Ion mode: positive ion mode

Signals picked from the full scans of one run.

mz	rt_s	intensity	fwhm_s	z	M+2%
137.967	486	3.8e1	13	-	-
186.974	489	5.3e1	9	-	-
139.994	489	4.1e1	34	-	-
112.020	493	5.7e1	4	-	-
100.015	496	7.1e1	122	-	-
140.998	498	6.3e1	42	-	-
133.980	499	4.2e1	43	-	-
101.012	500	4.2e1	376	-	-
101.967	501	3.8e1	8	-	-
234.106	506	4.6e1	8	-	-
138.984	507	6.6e1	101	-	-
141.962	507	4.0e1	10	-	-
186.083	516	2.7e2	15	-	-
187.091	517	1.3e2	12	1	-
184.992	517	6.6e1	120	-	-
185.075	517	3.7e1	15	-	-
173.076	518	6.7e1	13	-	-
141.964	518	5.5e1	12	-	-
160.080	520	1.7e2	14	1	-
140.995	523	5.0e1	31	-	-
158.967	527	7.5e1	90	-	-
137.969	529	4.3e1	43	-	-
138.982	532	6.9e1	13	-	-
101.969	538	3.9e1	101	-	-
186.976	543	4.6e1	5	-	-
389.199	544	4.1e1	11	-	-
113.968	545	5.7e1	279	-	-
267.133	546	5.9e1	13	-	-
121.069	547	1.4e2	16	-	-
419.240	547	5.2e1	17	1	-
432.245	547	3.9e1	11	-	-
387.189	548	8.5e2	16	1	5
466.237	548	1.0e2	15	-	-
323.048	548	6.7e1	6	1	-
488.278	548	5.7e1	16	-	-
281.105	548	3.7e1	9	-	-
432.251	548	3.6e1	16	-	-
111.022	549	1.5e2	8	-	-
474.261	549	1.4e2	16	1	9
489.120	549	9.2e1	18	-	-
